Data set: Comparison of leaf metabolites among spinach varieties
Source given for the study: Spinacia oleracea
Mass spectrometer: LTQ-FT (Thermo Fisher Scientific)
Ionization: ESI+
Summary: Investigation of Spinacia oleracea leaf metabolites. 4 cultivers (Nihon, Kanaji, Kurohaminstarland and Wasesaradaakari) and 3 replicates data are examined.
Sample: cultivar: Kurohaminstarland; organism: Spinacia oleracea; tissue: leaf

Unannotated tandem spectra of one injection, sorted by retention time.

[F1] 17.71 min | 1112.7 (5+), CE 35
1479.0 = 13%
1478.3 = 14%
1445.9 = 52%
1445.3 = 34%
1439.7 = 14%
1361.4 = 100%
1356.9 = 18%
1318.8 = 17%
1312.0 = 14%
1083.8 = 11%

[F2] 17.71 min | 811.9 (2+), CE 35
1166.5 = 21%
1165.5 = 13%
794.0 = 10%
789.0 = 37%
737.6 = 100%
736.8 = 52%
723.1 = 18%
681.0 = 50%
680.3 = 34%
667.0 = 14%

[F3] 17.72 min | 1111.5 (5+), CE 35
1477.7 = 23%
1445.1 = 99%
1360.7 = 100%
1356.3 = 27%
1328.9 = 23%
1318.3 = 28%
1311.7 = 17%
1302.3 = 18%
611.9 = 13%
505.0 = 13%

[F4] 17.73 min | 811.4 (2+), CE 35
1222.5 = 9%
1165.5 = 18%
1164.4 = 9%
793.6 = 8%
788.4 = 22%
737.1 = 100%
736.5 = 30%
723.5 = 9%
722.7 = 14%
680.4 = 69%

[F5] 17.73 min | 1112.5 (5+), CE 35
1478.5 = 35%
1445.7 = 61%
1445.0 = 23%
1439.6 = 11%
1361.2 = 100%
1356.8 = 18%
1329.1 = 12%
1318.6 = 14%
1083.6 = 22%
612.2 = 14%

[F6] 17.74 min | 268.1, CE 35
249.9 = 69%
222.1 = 100%

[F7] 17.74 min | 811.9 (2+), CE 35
1166.5 = 19%
1165.5 = 14%
794.5 = 11%
788.9 = 27%
737.5 = 100%
736.8 = 54%
723.4 = 15%
680.9 = 58%
680.2 = 29%
666.8 = 11%

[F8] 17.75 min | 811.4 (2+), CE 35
1165.6 = 13%
1164.7 = 14%
793.7 = 10%
788.4 = 21%
737.5 = 40%
736.8 = 100%
722.9 = 17%
681.0 = 16%
680.2 = 47%
666.5 = 11%

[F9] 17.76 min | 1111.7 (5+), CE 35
1478.4 = 36%
1445.9 = 58%
1445.0 = 46%
1439.6 = 13%
1361.1 = 100%
1356.5 = 10%
1343.3 = 12%
1304.1 = 9%
1085.6 = 9%
612.1 = 15%

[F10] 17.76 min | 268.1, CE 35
249.9 = 72%
222.1 = 100%

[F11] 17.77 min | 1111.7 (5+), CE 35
1898.1 = 15%
1862.8 = 15%
1478.1 = 28%
1445.4 = 27%
1444.7 = 39%
1360.7 = 100%
1356.3 = 17%
1318.3 = 17%
1311.6 = 20%
1083.2 = 14%

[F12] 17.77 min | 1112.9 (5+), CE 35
1479.4 = 16%
1478.6 = 29%
1446.1 = 65%
1445.3 = 21%
1361.4 = 100%
1357.0 = 15%
1329.5 = 12%
1318.9 = 12%
1312.3 = 18%
1083.7 = 22%

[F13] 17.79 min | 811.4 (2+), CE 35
1165.5 = 19%
1066.5 = 8%
794.0 = 10%
788.5 = 20%
737.4 = 29%
736.8 = 100%
722.9 = 12%
681.0 = 15%
680.2 = 55%
666.3 = 18%

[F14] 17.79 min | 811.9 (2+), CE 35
1166.5 = 17%
1165.5 = 11%
794.1 = 13%
788.9 = 27%
737.4 = 100%
736.7 = 38%
723.2 = 16%
681.0 = 36%
680.3 = 33%
666.2 = 8%

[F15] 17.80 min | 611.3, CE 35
579.3 = 42%
450.2 = 100%
449.2 = 68%
448.2 = 23%
438.2 = 9%
437.1 = 9%
399.2 = 80%
398.2 = 65%
397.2 = 37%
368.3 = 8%

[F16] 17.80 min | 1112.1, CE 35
1089.2 = 80%
1085.4 = 61%
1083.4 = 100%
1080.1 = 92%
1071.7 = 32%
1008.5 = 75%
980.9 = 28%
811.7 = 29%
612.1 = 54%
505.0 = 66%

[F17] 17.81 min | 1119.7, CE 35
1075.2 = 84%
939.2 = 19%
880.9 = 90%
652.3 = 36%
625.8 = 28%
612.5 = 98%
540.8 = 68%
532.6 = 100%
400.3 = 14%
368.5 = 52%

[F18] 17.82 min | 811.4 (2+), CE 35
1222.5 = 9%
1165.6 = 21%
1066.5 = 8%
793.6 = 15%
788.4 = 28%
737.5 = 44%
736.8 = 100%
722.9 = 21%
680.4 = 80%
666.2 = 13%

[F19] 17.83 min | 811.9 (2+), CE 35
1166.6 = 14%
1165.7 = 12%
794.0 = 12%
788.9 = 22%
737.5 = 100%
736.6 = 31%
723.5 = 9%
680.9 = 49%
680.1 = 23%
667.0 = 15%

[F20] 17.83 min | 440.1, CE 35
423.1 = 11%
422.2 = 100%

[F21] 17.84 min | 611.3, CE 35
579.4 = 46%
450.2 = 100%
449.3 = 78%
448.2 = 22%
399.2 = 79%
398.3 = 66%
397.2 = 37%
366.2 = 15%
365.3 = 10%
195.1 = 16%

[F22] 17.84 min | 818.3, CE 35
801.0 = 19%
786.4 = 100%
778.0 = 37%
744.3 = 14%
736.2 = 58%
722.9 = 20%
687.8 = 16%
679.8 = 35%
666.0 = 16%
379.1 = 27%

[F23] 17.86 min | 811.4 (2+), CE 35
1222.4 = 7%
1165.6 = 13%
1164.5 = 8%
793.7 = 9%
788.3 = 12%
736.9 = 100%
722.8 = 12%
681.0 = 13%
680.2 = 43%
666.2 = 11%

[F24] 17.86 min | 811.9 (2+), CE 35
1166.6 = 15%
794.1 = 13%
788.9 = 25%
737.5 = 100%
736.8 = 44%
723.5 = 12%
680.9 = 48%
680.2 = 28%
667.0 = 14%
666.2 = 12%

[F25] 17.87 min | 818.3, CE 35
801.0 = 27%
787.0 = 15%
786.4 = 100%
777.8 = 64%
737.0 = 16%
736.3 = 38%
722.4 = 19%
688.0 = 13%
679.9 = 36%
379.1 = 25%

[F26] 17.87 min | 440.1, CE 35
423.1 = 10%
422.1 = 100%

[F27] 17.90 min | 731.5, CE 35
719.5 = 22%
712.8 = 21%
709.5 = 71%
698.6 = 28%
694.8 = 21%
693.3 = 100%
688.9 = 86%
663.0 = 24%
633.2 = 23%
559.3 = 21%

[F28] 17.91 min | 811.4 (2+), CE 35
1165.5 = 16%
1164.5 = 6%
1066.4 = 7%
793.7 = 9%
788.5 = 18%
737.4 = 24%
736.8 = 100%
722.8 = 19%
680.4 = 68%
666.2 = 15%

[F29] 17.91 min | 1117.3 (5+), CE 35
1477.9 = 25%
1446.0 = 14%
1445.1 = 53%
1367.9 = 100%
1363.7 = 17%
1350.2 = 10%
1343.2 = 10%
1336.1 = 15%
1318.0 = 21%
1311.1 = 15%

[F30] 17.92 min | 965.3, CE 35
947.0 = 18%
930.8 = 43%
928.6 = 48%
923.7 = 23%
912.8 = 100%
904.7 = 52%
784.9 = 47%
775.4 = 23%
424.1 = 17%
293.6 = 50%

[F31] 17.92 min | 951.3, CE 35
937.5 = 100%
906.2 = 27%
896.1 = 54%
842.1 = 39%
796.3 = 8%
741.7 = 30%
707.2 = 13%

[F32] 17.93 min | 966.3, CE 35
948.2 = 28%
936.7 = 100%
922.7 = 19%
852.6 = 88%
811.8 = 44%
804.5 = 45%
749.8 = 24%
606.7 = 7%
592.6 = 11%
326.4 = 7%

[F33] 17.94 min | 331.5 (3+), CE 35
475.4 = 22%
461.3 = 100%
447.3 = 27%
438.5 = 8%
437.3 = 3%
424.2 = 6%
396.7 = 12%
322.3 = 19%
316.1 = 49%
306.5 = 11%

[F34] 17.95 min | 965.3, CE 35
943.7 = 68%
924.8 = 65%
916.5 = 100%
915.2 = 45%
830.7 = 14%
792.5 = 29%
600.4 = 26%

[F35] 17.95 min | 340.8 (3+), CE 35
475.2 = 7%
461.4 = 100%
452.4 = 9%
447.4 = 4%
438.4 = 8%
402.8 = 4%
396.8 = 3%
331.6 = 7%
325.6 = 19%

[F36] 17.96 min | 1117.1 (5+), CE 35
1477.9 = 35%
1445.6 = 17%
1445.0 = 86%
1439.4 = 14%
1367.9 = 100%
1363.6 = 14%
1343.1 = 14%
1318.3 = 27%
1094.3 = 16%
1088.9 = 38%

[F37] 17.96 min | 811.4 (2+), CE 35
1222.5 = 11%
1165.5 = 21%
1164.5 = 10%
788.4 = 16%
737.6 = 34%
736.8 = 100%
723.0 = 17%
680.9 = 19%
680.2 = 66%
666.2 = 14%

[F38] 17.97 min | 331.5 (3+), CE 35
475.8 = 8%
475.2 = 15%
461.3 = 100%
447.2 = 20%
438.4 = 10%
396.8 = 8%
322.3 = 18%
316.5 = 24%
315.8 = 15%
306.4 = 11%

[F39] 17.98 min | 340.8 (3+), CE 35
475.3 = 8%
461.4 = 100%
452.4 = 8%
447.2 = 3%
438.3 = 9%
402.7 = 2%
396.8 = 3%
331.6 = 5%
325.6 = 22%
315.8 = 3%

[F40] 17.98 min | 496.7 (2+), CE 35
488.3 = 3%
487.6 = 8%
482.8 = 3%
473.9 = 20%
447.3 = 49%
438.3 = 88%
424.3 = 100%
415.9 = 6%
410.8 = 3%
410.2 = 5%

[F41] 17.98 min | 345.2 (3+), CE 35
481.4 = 23%
480.5 = 95%
471.7 = 11%
467.9 = 11%
466.6 = 100%
442.9 = 27%
330.1 = 100%
329.0 = 30%
328.2 = 41%
327.1 = 66%

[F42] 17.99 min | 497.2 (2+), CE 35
488.4 = 6%
487.7 = 12%
482.8 = 5%
473.9 = 19%
448.3 = 5%
447.4 = 52%
439.4 = 6%
438.3 = 100%
425.2 = 9%
424.4 = 92%

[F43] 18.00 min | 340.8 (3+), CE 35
475.8 = 3%
475.2 = 7%
461.4 = 100%
452.9 = 3%
452.2 = 8%
438.3 = 7%
402.8 = 4%
396.9 = 3%
331.6 = 6%
325.7 = 18%

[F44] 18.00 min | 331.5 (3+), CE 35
475.3 = 21%
461.5 = 100%
447.8 = 9%
447.1 = 15%
438.3 = 9%
396.9 = 13%
322.3 = 18%
316.2 = 31%
315.6 = 9%
306.3 = 10%

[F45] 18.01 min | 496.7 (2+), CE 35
487.8 = 10%
482.8 = 6%
474.3 = 7%
473.7 = 12%
447.3 = 48%
438.3 = 93%
433.5 = 2%
424.3 = 100%
416.0 = 5%
410.3 = 10%

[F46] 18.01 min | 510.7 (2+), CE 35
501.9 = 9%
496.9 = 5%
488.4 = 6%
487.7 = 16%
461.9 = 9%
461.2 = 39%
452.3 = 87%
438.4 = 100%
429.9 = 5%
424.4 = 8%

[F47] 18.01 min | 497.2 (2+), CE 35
488.4 = 7%
487.7 = 10%
473.9 = 23%
448.3 = 4%
447.4 = 53%
439.3 = 7%
438.3 = 100%
425.3 = 8%
424.4 = 96%
410.2 = 4%

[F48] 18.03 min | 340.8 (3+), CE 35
475.8 = 3%
475.2 = 7%
461.4 = 100%
452.2 = 7%
447.4 = 4%
438.1 = 7%
402.8 = 4%
396.7 = 3%
331.7 = 7%
325.7 = 18%

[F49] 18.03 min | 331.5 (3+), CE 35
475.2 = 20%
461.4 = 100%
447.3 = 29%
438.0 = 8%
424.2 = 10%
396.9 = 12%
322.3 = 19%
316.3 = 34%
315.6 = 16%
306.4 = 9%

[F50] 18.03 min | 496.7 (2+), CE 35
487.9 = 9%
482.9 = 5%
473.9 = 25%
447.4 = 60%
438.8 = 21%
438.2 = 78%
433.2 = 3%
424.3 = 100%
415.9 = 6%
410.4 = 11%

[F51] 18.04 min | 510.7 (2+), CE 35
501.8 = 8%
496.9 = 6%
487.8 = 21%
461.8 = 16%
461.2 = 42%
452.3 = 100%
447.4 = 3%
438.4 = 95%
429.6 = 4%
424.4 = 9%

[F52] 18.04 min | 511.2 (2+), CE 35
501.7 = 9%
496.8 = 5%
487.9 = 22%
462.2 = 4%
461.4 = 51%
453.4 = 7%
452.4 = 100%
438.9 = 37%
438.2 = 64%
424.5 = 7%

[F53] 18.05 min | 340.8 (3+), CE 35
475.4 = 9%
461.4 = 100%
452.3 = 10%
447.3 = 3%
438.9 = 2%
438.3 = 7%
402.8 = 5%
331.6 = 8%
325.7 = 16%
315.7 = 3%

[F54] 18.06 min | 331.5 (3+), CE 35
475.3 = 21%
461.4 = 100%
447.4 = 26%
438.1 = 7%
424.3 = 10%
396.9 = 12%
322.3 = 17%
316.4 = 33%
315.7 = 12%
306.3 = 11%

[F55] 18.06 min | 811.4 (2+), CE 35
1222.6 = 7%
1165.5 = 17%
1164.5 = 8%
793.5 = 8%
788.5 = 22%
736.9 = 100%
722.8 = 9%
681.0 = 12%
680.2 = 43%
666.2 = 12%

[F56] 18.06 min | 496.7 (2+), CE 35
487.7 = 6%
483.0 = 4%
473.9 = 20%
447.3 = 45%
438.4 = 90%
433.2 = 4%
424.3 = 100%
415.9 = 5%
411.0 = 2%
410.3 = 6%

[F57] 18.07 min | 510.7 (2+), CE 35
641.1 = 5%
635.1 = 6%
501.9 = 9%
488.3 = 6%
487.7 = 14%
461.4 = 48%
452.3 = 89%
438.4 = 100%
429.9 = 4%
424.4 = 9%

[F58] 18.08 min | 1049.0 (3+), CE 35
1436.3 = 48%
1033.9 = 33%
1027.6 = 100%
1023.9 = 97%
1021.7 = 75%
1018.1 = 35%
1015.9 = 31%
1014.8 = 40%
1000.9 = 36%
994.8 = 51%

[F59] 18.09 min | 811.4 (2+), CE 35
1222.6 = 6%
1165.5 = 13%
1164.6 = 7%
1066.5 = 7%
788.2 = 13%
736.9 = 100%
722.7 = 10%
681.0 = 11%
680.2 = 39%
666.1 = 9%

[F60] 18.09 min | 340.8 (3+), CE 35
475.4 = 9%
461.4 = 100%
452.3 = 9%
447.2 = 3%
438.4 = 8%
402.7 = 2%
396.7 = 2%
331.6 = 6%
325.7 = 19%
325.0 = 2%

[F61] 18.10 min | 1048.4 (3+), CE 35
1435.7 = 14%
1033.4 = 22%
1027.3 = 100%
1023.5 = 23%
1021.6 = 28%
1017.8 = 27%
1014.3 = 18%
1008.3 = 19%
994.3 = 22%
972.9 = 14%

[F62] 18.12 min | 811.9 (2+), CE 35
1166.6 = 23%
1165.5 = 16%
794.1 = 16%
788.9 = 34%
737.6 = 100%
736.9 = 75%
723.2 = 18%
681.3 = 17%
680.6 = 69%
666.9 = 16%

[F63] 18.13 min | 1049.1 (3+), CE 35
1399.0 = 11%
1033.7 = 42%
1027.8 = 100%
1024.2 = 31%
1021.7 = 29%
1018.3 = 44%
1016.0 = 12%
1014.6 = 17%
1000.9 = 17%
994.7 = 19%

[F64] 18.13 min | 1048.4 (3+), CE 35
1033.4 = 29%
1027.3 = 100%
1023.6 = 49%
1021.5 = 45%
1017.7 = 66%
1014.3 = 23%
1011.9 = 35%
1008.4 = 25%
994.5 = 34%
972.8 = 22%

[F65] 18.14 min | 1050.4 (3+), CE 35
1492.9 = 23%
1437.6 = 20%
1034.5 = 34%
1028.5 = 100%
1024.8 = 43%
1022.6 = 35%
1019.0 = 38%
1015.2 = 13%
996.2 = 15%
995.3 = 28%

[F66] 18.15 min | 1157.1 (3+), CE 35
1013.9 = 53%
618.6 = 100%

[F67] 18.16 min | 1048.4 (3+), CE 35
1491.4 = 38%
1033.8 = 63%
1027.5 = 100%
1023.7 = 48%
1021.6 = 95%
1018.0 = 99%
1014.7 = 57%
1012.1 = 32%
1008.8 = 41%
994.5 = 65%

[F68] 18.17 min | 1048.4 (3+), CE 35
1435.9 = 28%
1378.3 = 32%
1033.2 = 25%
1027.2 = 100%
1023.5 = 53%
1021.2 = 60%
1017.8 = 50%
1002.3 = 21%
994.4 = 27%
991.7 = 24%

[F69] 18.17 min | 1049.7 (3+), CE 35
1379.2 = 21%
1034.2 = 46%
1028.8 = 15%
1027.9 = 100%
1024.5 = 57%
1022.2 = 42%
1018.6 = 35%
1016.3 = 15%
995.2 = 40%
985.8 = 17%

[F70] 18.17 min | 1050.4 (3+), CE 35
1034.6 = 42%
1031.8 = 22%
1028.5 = 100%
1024.8 = 45%
1022.5 = 41%
1019.0 = 49%
1016.6 = 15%
1015.7 = 26%
995.6 = 37%
989.7 = 13%

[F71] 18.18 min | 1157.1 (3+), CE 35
1123.4 = 100%
989.4 = 26%

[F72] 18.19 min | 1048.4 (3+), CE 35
1436.2 = 17%
1033.8 = 28%
1028.3 = 13%
1027.5 = 100%
1024.1 = 46%
1021.7 = 27%
1018.0 = 35%
1015.6 = 27%
1014.6 = 14%
994.4 = 33%

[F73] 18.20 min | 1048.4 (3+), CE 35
1490.9 = 23%
1435.8 = 15%
1033.6 = 28%
1027.2 = 100%
1023.5 = 25%
1021.4 = 38%
1017.7 = 27%
1015.5 = 15%
1011.9 = 25%
994.2 = 39%

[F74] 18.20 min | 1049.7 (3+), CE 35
1034.5 = 32%
1033.8 = 29%
1028.2 = 100%
1024.4 = 54%
1022.3 = 56%
1021.3 = 26%
1018.3 = 40%
1015.9 = 35%
1014.9 = 28%
994.9 = 56%

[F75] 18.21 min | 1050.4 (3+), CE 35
1035.1 = 29%
1029.4 = 19%
1028.6 = 100%
1024.8 = 82%
1022.9 = 45%
1022.1 = 26%
1019.5 = 23%
1018.7 = 35%
1016.0 = 28%
995.5 = 34%

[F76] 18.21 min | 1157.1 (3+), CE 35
1252.2 = 90%
1099.6 = 79%
1096.1 = 100%
817.3 = 16%
726.1 = 19%
655.4 = 11%
631.1 = 32%

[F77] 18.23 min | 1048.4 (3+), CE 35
1436.3 = 29%
1034.1 = 40%
1027.9 = 100%
1027.3 = 43%
1024.2 = 60%
1021.8 = 52%
1018.2 = 39%
1014.4 = 30%
994.7 = 54%
969.6 = 37%

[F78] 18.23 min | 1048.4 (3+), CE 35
1500.1 = 14%
1435.9 = 18%
1033.8 = 16%
1027.2 = 100%
1023.6 = 28%
1021.4 = 38%
1017.8 = 40%
1014.4 = 15%
1000.2 = 14%
994.2 = 14%

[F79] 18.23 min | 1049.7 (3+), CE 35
1034.0 = 23%
1028.1 = 100%
1024.2 = 22%
1022.5 = 28%
1021.8 = 24%
1018.6 = 54%
1014.9 = 24%
1012.7 = 17%
995.1 = 31%
992.8 = 17%

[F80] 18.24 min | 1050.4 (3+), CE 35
1437.4 = 15%
1034.5 = 23%
1028.6 = 100%
1024.7 = 30%
1022.3 = 28%
1019.3 = 31%
1018.6 = 15%
1016.8 = 16%
1015.5 = 33%
995.5 = 30%

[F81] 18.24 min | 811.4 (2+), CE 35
1165.5 = 19%
1066.4 = 8%
793.7 = 10%
788.4 = 20%
737.5 = 30%
736.8 = 100%
723.0 = 14%
680.9 = 15%
680.3 = 52%
666.5 = 15%

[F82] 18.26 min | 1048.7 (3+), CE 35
1378.5 = 30%
1033.4 = 37%
1027.5 = 100%
1023.9 = 44%
1021.7 = 36%
1018.1 = 44%
1015.9 = 19%
1014.6 = 30%
994.6 = 25%
992.2 = 28%

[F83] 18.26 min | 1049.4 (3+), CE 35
1034.1 = 34%
1027.9 = 100%
1024.3 = 35%
1021.8 = 32%
1018.5 = 24%
1014.8 = 30%
1012.2 = 15%
994.8 = 19%
969.6 = 15%
958.1 = 15%

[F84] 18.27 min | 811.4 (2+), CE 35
1165.5 = 21%
1164.5 = 11%
794.0 = 9%
788.4 = 23%
737.6 = 32%
736.7 = 100%
722.9 = 18%
680.9 = 16%
680.2 = 49%
666.2 = 16%

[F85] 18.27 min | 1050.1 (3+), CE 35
1379.4 = 15%
1034.6 = 32%
1028.3 = 100%
1024.7 = 48%
1022.1 = 39%
1019.1 = 19%
1018.4 = 24%
1015.3 = 33%
995.6 = 18%
994.8 = 15%

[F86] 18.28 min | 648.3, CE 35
630.0 = 36%
591.1 = 41%
568.0 = 100%
550.4 = 24%
549.3 = 23%
524.7 = 25%
495.5 = 27%
387.7 = 21%
371.0 = 21%
227.4 = 33%

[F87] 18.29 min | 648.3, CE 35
630.1 = 66%
608.0 = 15%
567.7 = 100%
512.4 = 15%
450.9 = 19%
406.1 = 61%
371.1 = 19%
227.0 = 33%
209.2 = 48%
191.1 = 19%

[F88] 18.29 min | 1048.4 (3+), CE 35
1435.9 = 15%
1033.7 = 36%
1027.6 = 100%
1023.9 = 44%
1021.7 = 45%
1018.1 = 39%
1014.6 = 26%
1011.8 = 17%
1000.4 = 15%
994.4 = 31%

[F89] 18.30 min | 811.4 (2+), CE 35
1165.5 = 19%
1066.6 = 8%
793.5 = 12%
788.3 = 14%
737.0 = 100%
736.3 = 13%
722.8 = 12%
680.5 = 53%
679.8 = 13%
666.2 = 14%

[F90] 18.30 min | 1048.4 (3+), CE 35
1033.2 = 29%
1027.2 = 100%
1023.4 = 30%
1021.4 = 50%
1017.8 = 45%
1015.4 = 16%
1014.2 = 27%
1012.1 = 17%
1000.5 = 16%
994.1 = 25%

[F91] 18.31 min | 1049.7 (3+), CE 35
1437.0 = 29%
1034.0 = 62%
1028.6 = 86%
1027.8 = 100%
1024.4 = 94%
1022.2 = 89%
1019.1 = 35%
1018.4 = 88%
1015.0 = 34%
994.8 = 35%

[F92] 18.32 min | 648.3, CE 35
635.8 = 55%
630.3 = 59%
606.3 = 24%
567.9 = 100%
560.2 = 19%
530.7 = 23%
486.3 = 33%
428.2 = 15%
406.2 = 24%
209.2 = 46%

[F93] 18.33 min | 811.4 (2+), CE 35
1222.6 = 7%
1165.5 = 18%
1164.6 = 9%
788.4 = 25%
737.5 = 32%
736.8 = 100%
728.0 = 8%
722.8 = 14%
680.3 = 65%
666.2 = 16%

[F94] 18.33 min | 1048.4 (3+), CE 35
1436.2 = 21%
1033.9 = 26%
1027.6 = 100%
1023.9 = 42%
1021.7 = 45%
1018.0 = 28%
1014.4 = 18%
994.8 = 20%
994.1 = 16%
992.3 = 13%

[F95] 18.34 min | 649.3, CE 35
631.1 = 22%
628.5 = 12%
626.1 = 19%
584.3 = 11%
568.9 = 15%
520.3 = 100%
503.2 = 20%
502.5 = 17%
375.9 = 15%
342.2 = 13%

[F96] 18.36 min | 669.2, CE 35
553.1 = 2%
525.2 = 3%
507.1 = 3%
491.1 = 17%
489.1 = 100%
479.0 = 22%
411.1 = 2%
317.1 = 5%
299.1 = 12%

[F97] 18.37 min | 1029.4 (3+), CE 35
1014.7 = 46%
1008.9 = 100%
1008.2 = 49%
1003.2 = 21%
1002.4 = 26%
996.8 = 23%
975.4 = 36%
973.2 = 21%
969.6 = 18%
954.4 = 19%

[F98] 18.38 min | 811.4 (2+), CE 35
1165.5 = 24%
1164.5 = 14%
793.5 = 11%
788.4 = 27%
737.5 = 51%
736.7 = 100%
722.8 = 14%
681.0 = 21%
680.2 = 70%
666.3 = 22%

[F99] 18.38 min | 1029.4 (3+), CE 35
1462.5 = 20%
1459.7 = 18%
1431.6 = 17%
1014.3 = 22%
1010.9 = 15%
1008.3 = 100%
1002.3 = 47%
998.9 = 23%
975.3 = 22%
969.4 = 14%

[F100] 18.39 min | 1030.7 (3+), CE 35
1463.3 = 29%
1015.5 = 30%
1014.9 = 19%
1009.1 = 100%
1003.0 = 56%
999.5 = 23%
994.1 = 19%
976.4 = 28%
975.7 = 22%
952.6 = 16%
